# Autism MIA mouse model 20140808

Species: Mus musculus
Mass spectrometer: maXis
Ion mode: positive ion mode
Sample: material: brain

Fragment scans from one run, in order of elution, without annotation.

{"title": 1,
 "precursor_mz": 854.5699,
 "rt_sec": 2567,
 "mz_values": [95.0881, 104.1111, 146.9825, 164.0091, 184.0721, 273.7313, 310.7264, 363.6515, 382.2474, 431.1891, 441.3060, 456.3078, 498.9048, 505.2353, 628.5286, 650.5156, 668.5280, 671.5005, 673.5190, 717.4883, 784.5101, 785.4891, 796.5397, 797.5120, 835.5958, 852.5502, 852.6118, 854.5771],
 "intensity_values": [13, 14, 49, 22, 15, 15, 20, 15, 14, 16, 15, 13, 14, 13, 16, 17, 13, 40, 25, 28, 17, 22, 19, 18, 14, 14, 14, 100]}

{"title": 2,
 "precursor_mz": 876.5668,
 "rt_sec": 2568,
 "mz_values": [94.9447, 125.0972, 146.9787, 155.0998, 177.0141, 184.0742, 265.9574, 270.9781, 352.2379, 355.1360, 365.3560, 501.2994, 570.4462, 583.5117, 623.4986, 627.3277, 637.6443, 663.3248, 693.4716, 695.4857, 752.5684, 808.5773, 810.5983, 817.4514, 872.5573, 874.5532, 874.6014, 876.5601],
 "intensity_values": [33, 33, 73, 33, 30, 28, 26, 45, 29, 27, 29, 28, 48, 27, 86, 27, 32, 33, 57, 48, 29, 56, 41, 48, 30, 51, 54, 100]}

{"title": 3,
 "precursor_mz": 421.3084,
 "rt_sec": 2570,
 "mz_values": [126.9231, 213.1262, 232.1005, 265.9316, 352.2265, 353.2650, 361.2931, 365.2384, 375.1586, 375.2626, 394.2916, 416.1689, 417.8744, 418.6755, 419.2534, 419.2859, 419.4000, 421.3059],
 "intensity_values": [43, 23, 23, 23, 36, 17, 21, 32, 23, 8, 32, 25, 24, 8, 29, 36, 22, 100]}

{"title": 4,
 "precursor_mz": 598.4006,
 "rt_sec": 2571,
 "mz_values": [202.9908, 226.9582, 237.1473, 283.2614, 308.1591, 309.1617, 310.2045, 311.2841, 312.2531, 312.2988, 341.3774, 355.2449, 360.1828, 383.1812, 388.2541, 416.2135, 422.3289, 461.2086, 481.6895, 492.0527, 512.3536, 519.3038, 594.1512, 595.2956, 596.3355, 596.4142, 596.5823, 596.8491],
 "intensity_values": [74, 48, 79, 78, 71, 60, 71, 84, 67, 76, 90, 74, 76, 100, 83, 81, 79, 67, 90, 83, 59, 88, 55, 72, 62, 59, 62, 76]}

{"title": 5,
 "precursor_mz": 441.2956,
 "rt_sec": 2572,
 "mz_values": [187.1097, 198.1113, 209.0762, 211.8542, 213.1615, 218.9455, 227.9723, 262.8799, 275.0989, 315.1487, 315.2193, 348.0232, 371.1646, 384.2648, 399.3188, 409.8737, 413.2178, 426.3645, 433.3275, 437.0234, 437.6513, 438.2672, 438.7961, 439.0418, 439.2849, 439.3543, 439.4419, 441.2987],
 "intensity_values": [29, 29, 13, 28, 17, 18, 37, 19, 23, 26, 21, 19, 22, 16, 27, 9, 39, 19, 18, 19, 30, 22, 77, 8, 34, 22, 23, 100]}

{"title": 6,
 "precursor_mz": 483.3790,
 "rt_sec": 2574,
 "mz_values": [151.0750, 187.0386, 254.8114, 319.2135, 342.2413, 396.9811, 423.3225, 437.2054, 440.1207, 440.1499, 441.2848, 453.8801, 454.0157, 478.9527, 480.2199, 480.3201, 481.2548, 481.3680, 483.3791],
 "intensity_values": [34, 32, 25, 43, 21, 39, 18, 25, 35, 17, 28, 21, 9, 17, 25, 22, 26, 100, 93]}

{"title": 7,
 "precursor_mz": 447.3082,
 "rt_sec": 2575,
 "mz_values": [111.1175, 178.9294, 221.9653, 226.9702, 294.9283, 313.2096, 327.2308, 329.2276, 356.1111, 357.3731, 373.1816, 375.8715, 379.1129, 379.1980, 379.2804, 379.3354, 379.3500, 380.2886, 381.2789, 399.2426, 401.2697, 402.2882, 411.3436, 415.7552, 416.2906, 418.2199, 444.3524, 445.3170],
 "intensity_values": [9, 7, 5, 6, 5, 6, 7, 7, 4, 4, 4, 3, 3, 3, 100, 5, 7, 47, 7, 6, 15, 6, 10, 5, 6, 5, 5, 6]}

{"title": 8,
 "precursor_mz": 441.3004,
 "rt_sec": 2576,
 "mz_values": [125.0929, 237.0863, 296.2824, 311.2809, 339.1953, 358.6866, 371.1643, 377.2031, 377.9798, 379.2798, 395.2482, 421.3820, 438.2419, 438.2784, 438.3293, 438.7825, 439.1623, 439.2165, 439.3020, 439.3317],
 "intensity_values": [42, 45, 12, 19, 18, 48, 22, 50, 6, 28, 31, 40, 24, 100, 35, 49, 31, 43, 37, 39]}

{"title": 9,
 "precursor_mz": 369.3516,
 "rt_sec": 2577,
 "mz_values": [95.0843, 105.0752, 108.0887, 119.0907, 135.1136, 147.1220, 157.9309, 161.1315, 173.1335, 175.1488, 189.1604, 205.0188, 215.1778, 233.2244, 235.2405, 246.2292, 247.2412, 257.2242, 259.2394, 260.2457, 272.2433, 279.1634, 287.2803, 328.3120, 366.6802, 367.1564, 367.1868, 369.3509],
 "intensity_values": [22, 21, 28, 31, 27, 36, 28, 36, 22, 26, 31, 24, 27, 22, 24, 24, 21, 21, 24, 27, 25, 24, 34, 19, 24, 21, 21, 100]}

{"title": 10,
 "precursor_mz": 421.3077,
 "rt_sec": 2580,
 "mz_values": [129.9132, 134.0893, 137.0597, 146.9776, 163.0189, 166.0592, 198.9823, 289.1111, 309.0149, 311.1859, 321.1419, 340.2468, 347.2069, 351.2256, 354.3161, 357.2415, 374.1503, 377.3649, 378.1881, 385.1845, 385.2587, 419.3065, 421.3034],
 "intensity_values": [10, 21, 25, 21, 21, 19, 22, 21, 30, 16, 19, 23, 22, 23, 24, 23, 22, 10, 13, 20, 19, 22, 100]}

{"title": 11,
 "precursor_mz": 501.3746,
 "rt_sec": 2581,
 "mz_values": [116.0506, 154.0639, 226.9512, 245.1443, 258.1454, 264.2738, 265.0599, 273.1032, 279.7116, 289.0838, 294.7471, 294.9417, 296.9428, 298.1571, 323.1331, 362.2838, 362.9882, 376.2106, 383.3289, 390.8991, 416.2173, 417.2890, 427.2384, 463.2817, 487.4188, 499.2283, 499.3686, 501.3754],
 "intensity_values": [19, 27, 23, 16, 23, 20, 21, 19, 22, 15, 7, 20, 27, 11, 20, 22, 19, 17, 18, 19, 19, 19, 18, 22, 7, 16, 40, 100]}

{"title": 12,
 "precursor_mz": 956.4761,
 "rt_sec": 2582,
 "mz_values": [226.9491, 321.0135, 362.9276, 398.3806, 486.8395, 487.3354, 571.5508, 583.3771, 598.3897, 693.4615, 694.5078, 694.5706, 695.4543, 697.4506, 709.4168, 750.4846, 752.5117, 753.5179, 756.5647, 780.5192, 809.5912, 810.2816, 817.4064, 820.4918, 821.5126, 824.5053, 854.5966, 888.4901],
 "intensity_values": [34, 31, 31, 30, 40, 31, 30, 34, 39, 35, 41, 34, 48, 33, 31, 30, 100, 96, 32, 37, 34, 31, 32, 66, 31, 34, 33, 51]}

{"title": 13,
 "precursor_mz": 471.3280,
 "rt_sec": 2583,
 "mz_values": [122.0887, 137.0015, 172.9634, 193.0858, 227.1979, 241.0892, 267.0970, 270.9782, 298.8788, 302.9039, 345.2053, 356.9372, 387.9016, 405.0524, 412.7281, 416.0067, 433.3970, 451.3462, 468.1224, 468.3806, 469.1210, 469.3073, 469.3539, 471.3260],
 "intensity_values": [20, 16, 17, 17, 17, 11, 11, 8, 11, 12, 9, 14, 7, 11, 6, 9, 16, 10, 13, 8, 5, 22, 12, 100]}

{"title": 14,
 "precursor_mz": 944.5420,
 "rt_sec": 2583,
 "mz_values": [131.1104, 146.9819, 398.9169, 451.2997, 603.5524, 623.5139, 627.5437, 678.7625, 693.4135, 693.5208, 750.5064, 752.2615, 798.5236, 806.5649, 807.5676, 810.5798, 810.5927, 810.6111, 811.5886, 817.5157, 822.4802, 842.3471, 848.5393, 876.5508, 877.5866, 879.5869, 942.5502, 944.5527],
 "intensity_values": [43, 67, 45, 40, 44, 39, 42, 42, 42, 44, 44, 44, 42, 100, 45, 71, 46, 61, 64, 41, 69, 44, 45, 73, 50, 52, 44, 86]}

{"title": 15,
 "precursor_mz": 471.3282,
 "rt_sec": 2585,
 "mz_values": [137.0061, 158.9570, 172.1093, 261.1252, 270.9977, 284.1555, 383.3095, 438.2703, 465.8190, 466.8281, 468.1093, 468.3416, 468.4492, 469.2155, 469.3170, 469.3729, 469.6636, 471.3309],
 "intensity_values": [15, 16, 11, 18, 14, 12, 14, 16, 11, 9, 8, 13, 4, 12, 27, 18, 7, 100]}

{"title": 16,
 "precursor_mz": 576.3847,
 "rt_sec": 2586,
 "mz_values": [146.9775, 157.0872, 225.0747, 226.9580, 275.1014, 287.2003, 303.2221, 327.2531, 369.3232, 432.2879, 439.1530, 441.3560, 445.4216, 457.3261, 512.3576, 515.3145, 539.3586, 539.4002, 541.3971, 541.8506, 546.3683, 573.3320, 573.4033, 573.4645, 574.3566, 574.4084, 574.5305, 576.3824],
 "intensity_values": [21, 12, 25, 15, 18, 11, 16, 15, 14, 14, 13, 11, 15, 11, 12, 17, 11, 18, 14, 22, 12, 14, 34, 14, 19, 26, 12, 100]}

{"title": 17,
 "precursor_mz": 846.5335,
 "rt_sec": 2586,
 "mz_values": [146.9793, 164.9948, 184.0741, 195.0024, 569.4847, 595.4675, 595.5101, 597.4763, 598.3604, 598.4755, 634.4095, 638.5431, 663.4838, 665.5052, 666.5185, 693.4285, 716.4515, 720.4702, 721.4728, 755.0010, 783.4773, 807.9906, 829.4972, 843.3969, 843.4836, 843.5891, 844.0380, 844.5780],
 "intensity_values": [81, 32, 100, 33, 37, 31, 33, 86, 32, 58, 36, 44, 44, 42, 34, 33, 33, 35, 48, 30, 47, 59, 31, 33, 32, 39, 36, 74]}

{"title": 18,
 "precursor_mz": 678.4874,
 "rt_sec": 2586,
 "mz_values": [106.0393, 124.9971, 179.1128, 184.0744, 185.0820, 192.0453, 207.1508, 215.1571, 315.0348, 323.6981, 331.6889, 348.2225, 381.1246, 395.9869, 449.0422, 491.3116, 517.3477, 520.6591, 560.6881, 580.3599, 584.5302, 614.3798, 636.3943, 642.9309, 643.4161, 644.9000, 675.4813, 676.4943],
 "intensity_values": [16, 26, 19, 100, 23, 20, 18, 16, 18, 22, 20, 22, 19, 18, 22, 16, 16, 28, 16, 18, 26, 18, 22, 16, 19, 17, 18, 34]}

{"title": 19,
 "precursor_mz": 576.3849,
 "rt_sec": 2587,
 "mz_values": [126.1605, 141.0936, 146.9754, 161.0171, 202.9939, 265.9659, 269.7851, 270.9752, 287.1335, 313.2099, 373.2155, 390.3103, 411.3239, 411.7596, 428.2920, 433.3313, 441.2315, 512.3406, 540.8708, 550.6912, 573.3719, 573.3892, 573.4340, 573.4424, 573.5032, 574.4155, 574.4649, 576.3848],
 "intensity_values": [18, 23, 16, 15, 16, 18, 20, 14, 17, 18, 14, 17, 14, 17, 15, 14, 18, 17, 25, 25, 22, 19, 14, 22, 21, 15, 20, 100]}

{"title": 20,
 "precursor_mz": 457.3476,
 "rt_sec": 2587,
 "mz_values": [194.9167, 277.1241, 320.2414, 367.2938, 417.0095, 437.3806, 454.3934, 455.2831, 455.2987, 457.3469],
 "intensity_values": [14, 18, 14, 15, 19, 18, 12, 21, 16, 100]}

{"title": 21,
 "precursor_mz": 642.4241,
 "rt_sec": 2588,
 "mz_values": [131.1128, 158.9672, 226.9525, 242.9269, 265.9644, 287.1537, 290.2417, 317.1885, 322.0266, 345.2278, 430.9008, 431.2848, 461.7687, 462.2944, 481.2668, 572.2509, 576.3680, 598.8967, 607.0068, 607.3448, 612.6931, 627.5130, 628.6243, 639.4216, 639.4595, 640.4451, 640.5609, 642.4208],
 "intensity_values": [25, 28, 20, 26, 20, 21, 24, 35, 42, 34, 22, 24, 28, 31, 28, 24, 26, 31, 24, 36, 27, 22, 31, 43, 21, 47, 27, 100]}

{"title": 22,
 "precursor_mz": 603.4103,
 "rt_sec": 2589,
 "mz_values": [149.1312, 194.1320, 226.9676, 377.3617, 386.1302, 400.1615, 412.9146, 465.3180, 475.4351, 477.3708, 490.3524, 500.3452, 504.0125, 518.3766, 521.2868, 539.3502, 557.4219, 579.3750, 598.3132, 599.2183, 599.4003, 599.8610, 599.9028, 600.4030, 600.9085, 601.4185, 601.4700, 603.4119],
 "intensity_values": [12, 18, 11, 13, 12, 10, 8, 11, 8, 9, 13, 11, 8, 9, 9, 12, 10, 14, 13, 9, 25, 12, 35, 22, 15, 12, 12, 100]}

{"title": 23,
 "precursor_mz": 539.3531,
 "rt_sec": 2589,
 "mz_values": [110.0137, 141.0861, 170.1146, 200.8128, 226.9466, 235.1096, 263.2636, 267.1332, 270.9936, 283.1815, 312.1904, 404.9330, 406.9482, 409.2378, 409.2946, 417.9604, 431.3510, 465.2794, 475.2314, 509.3837, 522.3270, 525.2076, 533.9659, 536.3671, 537.2609, 537.5283, 537.6158, 539.3495],
 "intensity_values": [19, 15, 19, 16, 16, 25, 17, 19, 23, 22, 17, 16, 11, 13, 16, 19, 12, 18, 15, 14, 18, 15, 12, 13, 23, 21, 16, 100]}

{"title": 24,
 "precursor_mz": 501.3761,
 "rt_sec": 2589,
 "mz_values": [127.1093, 157.1399, 158.9723, 226.9513, 233.2353, 276.1519, 286.0497, 362.2809, 363.9245, 431.1817, 431.4171, 452.2895, 462.2946, 463.2443, 467.8048, 486.3274, 492.3888, 499.3747],
 "intensity_values": [61, 82, 79, 100, 73, 75, 11, 36, 39, 63, 38, 66, 66, 63, 71, 25, 77, 64]}

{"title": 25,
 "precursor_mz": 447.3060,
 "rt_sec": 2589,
 "mz_values": [213.2369, 223.0929, 226.9496, 237.1661, 276.0627, 278.0652, 349.1479, 379.2722, 380.2798, 381.2982, 382.2871, 384.0698, 427.3010, 433.3605, 444.3384, 444.7976, 445.2381, 445.2703, 445.3132, 447.3092],
 "intensity_values": [15, 24, 23, 34, 20, 29, 13, 22, 19, 19, 22, 4, 18, 21, 16, 28, 20, 27, 44, 100]}

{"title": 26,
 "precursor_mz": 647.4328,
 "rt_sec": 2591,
 "mz_values": [117.0834, 159.1377, 222.1432, 237.1505, 242.9205, 247.8388, 264.2713, 283.1979, 294.9318, 298.1814, 313.2801, 316.2682, 362.9545, 438.9328, 561.4048, 569.8082, 582.5471, 613.3820, 632.0736, 643.9216, 644.4285, 644.5118, 644.5905, 645.3302, 645.4110, 645.4896, 645.5830, 647.4341],
 "intensity_values": [20, 20, 24, 25, 16, 24, 19, 16, 24, 25, 24, 16, 23, 16, 18, 16, 20, 17, 18, 23, 18, 17, 31, 17, 18, 22, 34, 100]}

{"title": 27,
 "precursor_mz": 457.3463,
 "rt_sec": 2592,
 "mz_values": [128.0502, 137.0132, 241.8463, 247.7574, 315.1482, 330.7484, 360.3226, 365.9343, 387.1189, 413.2599, 416.4044, 419.3025, 435.8969, 450.2571, 455.2431, 455.3263, 457.3427],
 "intensity_values": [25, 39, 40, 23, 32, 25, 20, 38, 31, 30, 25, 45, 24, 14, 38, 68, 100]}

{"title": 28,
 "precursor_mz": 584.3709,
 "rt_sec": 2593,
 "mz_values": [140.9678, 155.9132, 174.9408, 250.2675, 253.1446, 280.2574, 291.1974, 378.8939, 379.9225, 380.3024, 387.3456, 415.2324, 446.8835, 459.2633, 466.8755, 474.2990, 501.2610, 535.8367, 539.3406, 549.3430, 554.3783, 565.5535, 581.2997, 581.3716, 582.2589, 582.4796, 584.3630],
 "intensity_values": [37, 26, 28, 33, 54, 37, 39, 28, 29, 39, 28, 22, 21, 25, 24, 31, 31, 31, 28, 50, 35, 20, 24, 35, 28, 24, 100]}

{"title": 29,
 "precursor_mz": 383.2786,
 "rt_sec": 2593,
 "mz_values": [78.0649, 133.1033, 135.1205, 173.1204, 213.1596, 263.2599, 297.2079, 299.8110, 320.8676, 326.3763, 338.1556, 338.3422, 363.2984, 367.3124, 381.1909, 381.2602, 381.3268, 383.2779],
 "intensity_values": [4, 31, 41, 30, 22, 26, 19, 4, 16, 4, 14, 27, 24, 18, 14, 31, 46, 100]}

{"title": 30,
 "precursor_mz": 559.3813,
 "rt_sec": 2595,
 "mz_values": [158.9721, 199.9793, 250.1983, 270.9782, 328.1930, 387.2909, 393.3012, 420.2598, 423.3553, 444.8976, 448.2719, 465.9824, 473.3080, 484.1847, 503.4137, 510.8110, 513.3263, 514.3630, 528.3376, 539.6317, 554.4112, 556.3137, 556.7781, 557.3203, 557.3565, 557.4146, 557.4758, 559.3792],
 "intensity_values": [9, 10, 11, 8, 10, 8, 10, 10, 9, 11, 10, 10, 12, 9, 9, 10, 13, 12, 9, 10, 9, 9, 8, 9, 10, 14, 13, 100]}

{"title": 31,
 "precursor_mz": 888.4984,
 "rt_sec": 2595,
 "mz_values": [133.0827, 146.9828, 147.0042, 162.9707, 184.0781, 185.0858, 219.2129, 270.9709, 550.4993, 569.4496, 570.4551, 571.4659, 627.9109, 671.5034, 687.6866, 693.4417, 695.5568, 703.4822, 745.4055, 750.5065, 752.5390, 754.5325, 755.5529, 767.4709, 791.4818, 806.5847, 822.5278, 886.5179],
 "intensity_values": [37, 100, 47, 37, 32, 34, 31, 30, 34, 56, 52, 38, 37, 30, 34, 70, 33, 38, 36, 34, 58, 50, 56, 48, 32, 37, 37, 58]}

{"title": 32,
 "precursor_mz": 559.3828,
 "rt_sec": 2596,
 "mz_values": [102.0381, 135.0051, 149.0802, 173.1154, 194.9973, 197.0379, 208.9151, 230.7879, 286.9415, 291.3031, 321.0782, 324.8195, 325.2605, 420.3092, 430.9174, 456.9232, 473.3648, 500.3228, 513.3875, 522.3223, 554.6554, 556.3144, 556.3801, 556.4833, 557.3326, 557.4232, 557.5861, 559.3820],
 "intensity_values": [7, 7, 9, 8, 7, 7, 12, 7, 8, 9, 7, 5, 5, 5, 6, 8, 8, 12, 11, 8, 5, 6, 6, 6, 6, 13, 6, 100]}

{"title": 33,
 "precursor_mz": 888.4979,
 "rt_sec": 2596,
 "mz_values": [146.9804, 176.1556, 511.7289, 569.4524, 569.5524, 570.4656, 571.4575, 571.4865, 577.3521, 640.6063, 676.8996, 693.4577, 693.5191, 752.5218, 753.5175, 754.3964, 754.5362, 819.1771, 821.4918, 850.5399, 871.5273, 877.5582, 879.6234, 884.0166, 884.6671, 886.5192, 886.5699, 886.7169],
 "intensity_values": [27, 20, 23, 17, 17, 32, 31, 17, 18, 17, 20, 18, 17, 100, 50, 19, 27, 18, 23, 17, 18, 20, 17, 18, 20, 34, 23, 25]}

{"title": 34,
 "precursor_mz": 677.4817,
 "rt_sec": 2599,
 "mz_values": [153.0044, 156.9825, 184.0697, 200.1478, 213.1144, 226.9467, 266.1876, 277.8423, 318.7089, 321.8725, 337.8921, 343.2349, 384.8330, 393.2416, 438.7572, 467.3177, 475.9630, 524.3316, 554.3450, 562.8418, 576.3859, 577.8715, 642.4229, 652.4204, 655.0540, 672.6160, 675.4307, 677.4806],
 "intensity_values": [12, 10, 74, 13, 12, 14, 10, 18, 11, 14, 16, 10, 12, 16, 15, 11, 13, 14, 18, 12, 11, 14, 11, 13, 13, 12, 14, 100]}

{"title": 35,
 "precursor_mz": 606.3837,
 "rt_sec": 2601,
 "mz_values": [193.1216, 214.0123, 226.9490, 293.6898, 309.1125, 321.1951, 417.2646, 476.3406, 517.3568, 522.9439, 524.2589, 539.3489, 539.4465, 540.3560, 563.4412, 565.1795, 569.3756, 576.3782, 576.4195, 576.8864, 578.7468, 588.3488, 601.3799, 602.6240, 603.4030, 604.4070, 604.8275, 606.3879],
 "intensity_values": [32, 22, 24, 32, 22, 23, 26, 23, 23, 31, 24, 36, 28, 24, 22, 23, 26, 64, 30, 27, 24, 24, 23, 23, 100, 82, 23, 70]}

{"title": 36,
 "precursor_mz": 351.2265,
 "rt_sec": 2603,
 "mz_values": [183.0142, 206.0137, 263.0602, 306.2043, 335.1752, 349.1501, 349.1864, 349.2146, 351.2234],
 "intensity_values": [13, 5, 19, 13, 15, 17, 68, 15, 100]}

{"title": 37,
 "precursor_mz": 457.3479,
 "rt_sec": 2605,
 "mz_values": [123.0331, 217.0984, 233.0589, 257.1914, 264.9340, 286.0898, 317.1990, 393.2108, 408.1440, 413.2577, 434.8930, 451.0508, 454.3211, 455.2031, 455.3187, 457.3536],
 "intensity_values": [20, 16, 18, 15, 15, 11, 24, 15, 16, 16, 18, 11, 24, 13, 16, 100]}

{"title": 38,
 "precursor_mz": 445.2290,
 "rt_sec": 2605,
 "mz_values": [206.9194, 222.1640, 289.2363, 309.1375, 328.1535, 333.1505, 340.1920, 357.8208, 359.0255, 373.3087, 375.2899, 377.2404, 377.6858, 377.7631, 378.2000, 378.2448, 378.3160, 379.2487, 379.2758, 379.8568, 394.0037, 401.2876, 425.2930, 442.2595, 442.2973, 442.3318, 442.3766, 443.3209],
 "intensity_values": [17, 23, 31, 20, 37, 12, 19, 13, 23, 18, 17, 100, 5, 15, 7, 81, 27, 19, 12, 8, 22, 26, 16, 23, 46, 13, 23, 46]}

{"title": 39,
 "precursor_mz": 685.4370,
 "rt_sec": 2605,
 "mz_values": [137.8968, 187.1095, 233.8154, 248.1582, 249.1836, 253.1645, 267.1784, 275.1447, 278.0019, 305.1960, 308.1872, 341.7157, 345.2166, 354.8105, 368.6935, 373.8429, 375.2244, 381.9952, 401.9172, 445.2628, 470.5480, 481.2841, 505.3834, 508.3156, 524.6558, 550.0192, 650.8734, 685.4418],
 "intensity_values": [69, 72, 64, 66, 62, 89, 78, 76, 91, 74, 89, 61, 77, 92, 66, 85, 69, 65, 72, 69, 69, 80, 66, 62, 72, 96, 80, 100]}

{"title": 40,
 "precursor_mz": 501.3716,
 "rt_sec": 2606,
 "mz_values": [142.9319, 145.9646, 199.0638, 251.1997, 263.2021, 294.9421, 420.2723, 437.1601, 455.3389, 483.3235, 484.1500, 499.3712, 501.3758],
 "intensity_values": [28, 31, 26, 29, 33, 26, 29, 21, 20, 30, 4, 22, 100]}

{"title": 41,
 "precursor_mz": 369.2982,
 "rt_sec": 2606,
 "mz_values": [105.0813, 109.0999, 133.1011, 137.1343, 147.1124, 148.1178, 149.1286, 159.1252, 161.1305, 163.1485, 203.1794, 213.1612, 217.1893, 229.1354, 235.9884, 245.1852, 257.2219, 283.2649, 285.2966, 286.2715, 294.1334, 314.8624, 336.2171, 367.1374, 367.1679, 367.2022, 367.2951, 369.2957],
 "intensity_values": [31, 29, 27, 22, 24, 25, 52, 36, 27, 37, 33, 21, 35, 23, 24, 31, 25, 30, 22, 34, 22, 23, 21, 27, 27, 26, 34, 100]}

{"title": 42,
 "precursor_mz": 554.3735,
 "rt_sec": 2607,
 "mz_values": [133.0851, 161.0827, 174.1266, 199.1480, 259.1147, 285.0045, 313.1888, 342.3300, 351.2427, 366.1704, 377.2339, 390.2278, 412.3448, 417.2044, 418.9730, 486.9368, 487.2008, 488.1925, 501.6579, 510.1016, 518.3260, 529.9984, 551.3588, 551.6281, 552.3973, 554.3658],
 "intensity_values": [15, 18, 10, 12, 13, 11, 14, 10, 19, 16, 17, 15, 14, 13, 12, 18, 12, 12, 12, 14, 17, 12, 12, 32, 20, 100]}

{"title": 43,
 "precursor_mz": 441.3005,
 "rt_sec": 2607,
 "mz_values": [97.1018, 143.0794, 287.2210, 320.2627, 343.8658, 377.2396, 378.3896, 381.2884, 387.2795, 396.3162, 406.2623, 423.3680, 438.3209, 439.2206, 439.3037, 439.3185, 439.3359, 439.3470, 441.2973],
 "intensity_values": [36, 31, 29, 31, 17, 43, 6, 44, 20, 9, 25, 22, 22, 16, 28, 27, 15, 22, 100]}

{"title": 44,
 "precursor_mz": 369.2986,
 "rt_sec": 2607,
 "mz_values": [69.0526, 107.0884, 109.1024, 120.0518, 132.0891, 133.1034, 135.1183, 147.1187, 149.1340, 151.1582, 161.1337, 173.1389, 175.1502, 193.1855, 201.1650, 202.9854, 203.1837, 215.1779, 243.0199, 243.2090, 259.2428, 285.2530, 322.1515, 328.1320, 367.1566, 367.2491, 367.3275, 369.2965],
 "intensity_values": [17, 17, 18, 21, 16, 21, 18, 57, 27, 16, 25, 20, 22, 19, 22, 16, 24, 39, 26, 18, 22, 33, 17, 20, 24, 21, 22, 100]}

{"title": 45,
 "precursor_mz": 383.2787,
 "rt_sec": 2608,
 "mz_values": [125.1307, 197.0797, 231.1807, 249.0487, 265.2722, 279.2134, 307.2386, 319.2209, 362.3791, 367.1946, 370.9919, 380.3416, 381.3078, 381.6651, 383.2757],
 "intensity_values": [18, 24, 20, 21, 23, 8, 20, 24, 14, 25, 7, 17, 13, 10, 100]}

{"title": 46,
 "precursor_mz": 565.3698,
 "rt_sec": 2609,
 "mz_values": [101.1060, 158.9595, 210.1092, 223.1905, 232.1289, 261.1413, 266.2831, 268.1444, 301.1189, 333.1829, 357.0949, 378.2499, 391.2729, 397.7738, 403.3533, 407.2524, 446.2616, 491.2710, 501.2388, 520.4191, 527.5150, 530.7305, 531.5692, 553.3020, 562.5200, 562.8518, 563.3587, 563.4434],
 "intensity_values": [51, 48, 48, 49, 70, 51, 54, 48, 56, 53, 58, 66, 47, 48, 76, 60, 56, 41, 51, 51, 47, 39, 60, 47, 75, 52, 100, 63]}

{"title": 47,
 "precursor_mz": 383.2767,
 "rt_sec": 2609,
 "mz_values": [145.0889, 187.1338, 229.1984, 233.1013, 271.2335, 280.7003, 281.8041, 293.1416, 323.3228, 335.2258, 340.1294, 341.1827, 345.2200, 381.2837, 381.3578, 383.2790],
 "intensity_values": [15, 14, 18, 20, 16, 21, 17, 11, 14, 11, 8, 11, 21, 15, 9, 100]}

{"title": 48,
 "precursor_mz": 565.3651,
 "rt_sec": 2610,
 "mz_values": [122.1611, 137.0503, 158.9544, 177.1093, 199.0466, 232.1337, 252.1172, 261.9837, 276.3000, 362.9275, 435.3028, 437.2550, 463.3031, 479.2875, 492.3038, 497.4039, 517.3704, 528.2228, 533.3215, 547.3262, 548.4293, 562.2477, 562.3401, 562.8574, 563.2808, 563.3535, 563.4367, 565.3618],
 "intensity_values": [8, 11, 12, 9, 12, 8, 10, 10, 11, 9, 13, 15, 11, 9, 9, 8, 9, 9, 11, 12, 8, 12, 22, 11, 11, 10, 8, 100]}

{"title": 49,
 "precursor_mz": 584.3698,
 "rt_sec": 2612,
 "mz_values": [135.0072, 238.1127, 242.9330, 247.0909, 265.1052, 335.0436, 377.2466, 378.2492, 407.1759, 417.7847, 419.2369, 441.8784, 445.2538, 445.4804, 482.0078, 513.2493, 515.3191, 516.2313, 543.3190, 547.8521, 554.3452, 554.3793, 571.7743, 581.3128, 581.3760, 582.3472, 582.4985, 584.3616],
 "intensity_values": [30, 19, 35, 29, 21, 32, 23, 84, 35, 29, 30, 39, 27, 19, 21, 27, 25, 29, 24, 29, 29, 100, 28, 24, 22, 34, 25, 78]}

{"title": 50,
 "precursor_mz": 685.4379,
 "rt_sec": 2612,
 "mz_values": [235.1548, 267.1781, 271.1646, 286.8668, 291.2176, 293.1993, 306.2038, 312.2037, 321.2094, 324.3353, 333.2153, 345.2309, 352.2266, 354.1960, 397.6546, 402.2516, 403.2372, 429.2794, 450.9573, 451.4177, 451.9417, 468.2898, 502.0401, 527.6061, 532.6835, 540.6849, 616.4927, 685.4349],
 "intensity_values": [21, 21, 22, 20, 21, 24, 27, 28, 24, 28, 25, 26, 20, 21, 27, 22, 26, 24, 24, 25, 24, 20, 21, 24, 28, 25, 24, 100]}

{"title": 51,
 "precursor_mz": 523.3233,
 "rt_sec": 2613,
 "mz_values": [167.9839, 185.0668, 199.1281, 223.0598, 268.9851, 292.1958, 305.0706, 317.3262, 339.2791, 365.2632, 385.2859, 437.3384, 456.3828, 457.2924, 463.2960, 481.2923, 482.2481, 484.9549, 497.2711, 519.9927, 520.6594, 521.2720, 521.3357, 523.3210],
 "intensity_values": [10, 16, 17, 11, 8, 4, 6, 12, 13, 11, 13, 13, 14, 11, 26, 14, 11, 4, 12, 8, 5, 13, 7, 100]}
